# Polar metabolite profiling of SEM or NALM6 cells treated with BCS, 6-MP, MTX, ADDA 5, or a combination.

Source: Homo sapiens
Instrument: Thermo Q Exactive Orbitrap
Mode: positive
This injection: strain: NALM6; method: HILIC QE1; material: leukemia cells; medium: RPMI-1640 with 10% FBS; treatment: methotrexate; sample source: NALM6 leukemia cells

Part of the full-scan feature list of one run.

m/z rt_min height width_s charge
132.076 7.60 9.3e7 13 1
132.065 7.60 4.2e7 16 1
185.055 7.60 6.6e6 15 1
133.080 7.60 4.1e6 13 1
99.079 7.60 2.7e6 18 -
125.076 7.60 2.6e6 16 -
167.045 7.60 2.3e6 16 1
133.073 7.60 1.2e6 11 -
125.084 7.62 2.9e6 13 -
124.090 7.62 1.7e6 11 -
203.066 7.65 2.9e7 16 1
120.065 7.65 4.9e6 8 -
118.086 7.65 3.5e6 69 -
280.091 7.65 1.3e6 18 -
90.055 7.68 2.9e6 11 -
123.079 7.68 9.5e5 8 -
225.048 7.68 9.4e5 18 -
74.096 7.73 1.5e6 44 -
125.090 7.84 1.4e7 10 -
345.056 7.84 3.0e6 16 1
90.055 7.84 2.9e6 8 1
118.086 7.86 2.9e6 13 -
170.057 7.86 2.2e6 19 1
99.079 7.89 2.8e6 27 1
348.070 7.89 1.3e6 15 1
146.092 7.94 1.4e6 16 -
664.115 7.97 5.3e6 18 1
125.084 8.03 1.8e6 8 -
123.055 8.05 2.5e6 18 1
147.076 8.08 1.7e8 21 1
126.022 8.08 1.8e7 14 1
84.044 8.08 6.9e6 18 1
171.076 8.08 4.0e6 18 1
101.071 8.08 2.5e6 24 1
148.073 8.08 1.3e6 22 -
249.108 8.13 7.5e6 22 1
247.092 8.13 2.0e6 14 1
351.055 8.13 1.2e6 18 1
130.050 8.16 7.9e7 19 1
368.082 8.16 7.6e6 16 1
104.107 8.16 4.4e6 18 -
231.097 8.19 1.1e6 18 -
268.102 8.21 3.9e6 14 1
361.056 8.21 1.1e6 18 1
177.039 8.27 2.8e6 22 1
133.060 8.29 1.6e7 13 1
233.076 8.29 3.8e6 18 1
333.085 8.29 2.3e6 55 1
87.055 8.29 1.5e6 16 -
329.061 8.29 1.2e6 14 1
373.037 8.29 1.2e6 16 -
206.066 8.29 1.1e6 11 -
218.065 8.29 1.1e6 26 -
263.087 8.32 1.6e7 11 1
245.076 8.32 1.7e6 11 1
148.060 8.43 1.4e8 5 1
84.044 8.43 7.4e6 6 -
104.107 8.43 5.6e6 8 1
124.083 8.45 1.0e6 29 -
148.060 8.48 2.4e8 6 1
130.050 8.48 5.8e7 8 1
102.055 8.48 8.6e6 10 1
154.074 8.48 2.1e6 8 -
184.064 8.48 2.0e6 6 -
191.066 8.48 1.8e6 22 1
148.055 8.51 1.4e6 8 -
98.071 8.53 1.6e7 6 1
99.079 8.53 3.9e6 6 1
125.084 8.53 1.4e6 21 1
144.065 8.56 1.3e6 10 -
368.142 8.59 1.7e6 16 1
184.073 8.67 3.6e8 21 1
367.139 8.67 1.7e7 16 -
84.044 8.67 6.1e6 6 -
102.055 8.67 5.9e6 8 -
206.055 8.67 5.6e6 21 1
262.050 8.67 4.9e6 18 1
118.086 8.67 4.8e6 10 -
104.107 8.67 4.6e6 6 -
216.063 8.67 3.0e6 10 1
106.050 8.67 2.0e6 10 -
124.999 8.67 1.7e6 16 -
120.102 8.67 1.2e6 13 -
76.039 8.67 1.2e6 11 -
350.071 8.67 1.1e6 11 1
185.070 8.67 1.1e6 21 -
162.076 8.69 1.7e7 14 1
144.065 8.69 3.2e6 16 1
184.066 8.69 1.6e6 19 -
192.050 8.75 1.8e6 19 1
263.087 8.77 4.6e6 14 1
399.144 8.77 3.5e6 21 1
100.063 8.77 1.3e6 11 -
118.086 8.83 4.5e6 6 -
88.039 8.85 1.4e6 8 -
505.068 8.91 5.5e7 13 1
477.080 8.91 3.0e7 14 1
162.076 8.91 1.1e7 8 -
134.044 8.91 9.8e6 10 1
508.072 8.91 8.9e6 13 1
459.070 8.91 6.0e6 19 1
180.086 8.91 5.5e6 21 -
216.086 8.91 3.0e6 18 1
415.080 8.91 2.2e6 19 1
527.051 8.91 2.0e6 16 1
214.070 8.91 2.0e6 11 1
180.065 8.91 1.9e6 23 1
74.096 8.91 1.8e6 8 -
688.134 8.91 1.6e6 16 1
433.090 8.91 1.6e6 16 1
306.075 8.91 1.5e6 11 1
419.081 8.91 1.3e6 16 1
234.097 8.91 1.3e6 13 -
413.064 8.91 1.2e6 13 -
397.069 8.91 1.1e6 19 1
196.060 8.93 5.3e6 14 1
321.092 8.93 3.3e6 14 1
329.061 8.93 1.5e6 31 1
83.060 8.93 1.3e6 24 -
100.112 8.93 1.2e6 8 -
98.071 8.96 9.0e6 18 -
125.084 8.96 1.6e6 8 -
166.062 9.07 1.0e6 21 -
250.091 9.10 1.1e7 8 1
120.065 9.10 5.8e6 10 1
118.086 9.10 4.9e6 32 -
275.087 9.10 4.4e6 10 1
147.076 9.10 2.5e6 32 -
162.055 9.10 2.5e6 32 -
104.107 9.10 1.7e6 6 -
245.113 9.10 1.3e6 16 -
128.034 9.10 1.0e6 36 -
111.091 9.10 9.4e5 8 -
320.108 9.12 3.2e6 18 1
166.065 9.12 1.4e6 16 -
166.078 9.15 1.4e6 21 -
125.084 9.15 1.3e6 11 -
166.071 9.23 2.0e8 19 1
120.065 9.28 5.8e6 11 -
232.081 9.28 3.4e6 32 1
428.036 9.28 2.5e6 19 1
204.086 9.28 2.4e6 13 1
112.039 9.28 2.3e6 39 -
253.104 9.28 1.7e6 160 -
138.055 9.28 1.7e6 14 -
402.087 9.28 1.6e6 16 -
149.063 9.28 1.3e6 29 -
630.070 9.28 1.1e6 11 1
608.088 9.31 6.6e6 11 1
293.097 9.31 5.0e6 14 1
210.060 9.31 3.7e6 19 1
192.050 9.31 2.4e6 21 1
258.060 9.31 1.8e6 18 1
278.086 9.31 1.6e6 48 -
177.087 9.31 1.2e6 24 -
294.081 9.31 1.1e6 14 -
131.034 9.31 9.9e5 23 -
350.071 9.42 2.9e6 32 1
231.097 9.42 1.3e6 21 1
102.055 9.47 2.9e6 40 -
191.066 9.47 2.7e6 16 1
204.050 9.50 3.3e6 11 1
291.082 9.50 1.6e6 13 1
329.061 9.50 1.3e6 13 1
296.097 9.50 1.1e6 45 -
98.071 9.53 1.1e7 6 1
99.079 9.53 3.1e6 18 -
100.063 9.53 1.5e6 6 -
263.123 9.66 1.5e6 16 1
337.087 9.66 1.1e6 28 -
314.107 9.69 1.9e6 13 1
332.060 9.69 1.2e6 36 -
339.103 9.80 1.0e6 24 -
118.086 9.93 4.7e6 39 -
597.999 9.93 1.6e6 24 1
489.084 9.93 1.1e6 16 1
347.071 9.96 6.9e6 16 1
369.053 9.96 2.4e6 15 1
340.087 10.12 9.5e6 15 1
313.066 10.12 2.0e6 13 1
349.087 10.12 1.2e6 16 1
322.076 10.12 9.7e5 18 1
261.071 10.17 1.2e6 11 1
331.076 10.17 9.8e5 13 1
210.060 10.20 8.2e6 11 1
391.097 10.20 1.6e6 13 1
304.066 10.20 1.4e6 10 1
508.002 10.33 2.1e7 18 1
529.970 10.33 5.4e6 15 1
405.009 10.33 3.2e6 16 1
136.061 10.33 2.9e6 19 -
737.993 10.33 2.6e6 21 1
584.088 10.33 1.5e6 13 1
589.009 10.33 1.1e6 15 1
291.129 10.33 9.9e5 11 -
570.998 10.36 3.0e6 18 1
348.070 10.47 1.6e6 28 1
428.036 10.47 1.5e6 19 1
247.056 10.58 1.0e6 15 1
375.114 10.66 9.9e5 13 -
229.045 10.77 1.7e6 19 1
190.034 10.77 1.3e6 42 -
225.071 10.77 9.9e5 31 -
347.071 10.87 1.5e6 15 -
537.037 10.87 1.0e6 23 1
346.087 10.87 9.4e5 10 1
236.124 10.90 2.0e6 19 1
365.082 10.90 1.0e6 18 1
364.098 11.04 5.7e6 16 1
123.040 11.04 1.8e6 15 1
247.056 11.04 1.5e6 21 1
195.025 11.04 1.3e6 15 1
156.990 11.04 1.2e6 16 -
164.067 11.06 2.0e6 19 1
307.077 11.14 1.1e6 18 1
162.076 11.17 7.4e6 15 -
180.086 11.28 1.2e7 65 1
162.076 11.28 1.0e7 13 1
144.065 11.28 1.1e6 65 1
364.098 11.52 2.9e6 16 1
547.971 11.55 1.7e6 18 1
484.975 11.58 4.4e6 16 1
502.002 11.58 2.3e6 18 1
506.943 11.58 1.4e6 18 1
98.071 11.63 3.3e6 8 -
99.079 11.63 1.6e6 11 -
162.076 11.79 6.8e6 8 -
162.076 11.93 5.9e6 28 -
483.991 11.93 2.4e6 18 1
505.959 11.93 1.1e6 16 -
156.076 11.96 1.1e6 140 -
165.088 12.31 1.8e6 140 -
98.071 12.36 1.6e6 8 -
162.076 12.47 2.7e6 21 -
363.055 12.53 3.1e6 16 1
408.113 12.53 1.3e6 16 1
385.037 12.55 1.6e6 18 1
184.108 12.55 1.6e6 132 -
98.071 12.61 1.4e6 16 -
523.997 12.63 1.8e6 18 1
99.079 12.91 1.1e6 16 -
98.071 13.04 1.7e6 7 -
98.071 13.26 1.7e6 11 1
99.079 13.26 1.1e6 11 -
98.071 13.51 1.8e6 10 -
99.079 13.51 1.3e6 10 -
322.076 13.53 1.9e7 13 1
344.058 13.53 1.3e7 15 1
304.066 13.53 2.5e6 11 1
665.127 13.53 2.3e6 11 1
360.032 13.53 2.2e6 15 1
367.134 13.53 2.0e6 15 1
137.103 13.53 1.6e6 11 -
276.071 13.53 1.1e6 11 1
155.127 13.59 2.4e6 21 -
147.112 13.59 9.6e5 24 1
137.103 13.64 1.3e6 11 -
99.079 13.80 9.9e5 16 -
98.071 13.83 1.7e6 16 -
175.119 14.05 4.6e7 31 1
98.071 14.08 1.7e6 28 -
185.127 14.19 1.5e7 29 1
171.149 14.51 1.8e6 43 -
101.071 14.92 3.9e6 84 1
98.071 15.17 1.1e6 36 -
171.149 15.41 1.7e6 38 -
98.071 15.91 1.1e6 15 -
124.087 16.01 1.9e7 18 1
124.087 16.34 1.3e7 8 -
124.087 16.78 1.3e7 8 1
163.071 16.97 2.2e6 34 -
124.087 17.19 2.8e6 15 -
124.087 17.41 3.1e6 7 -
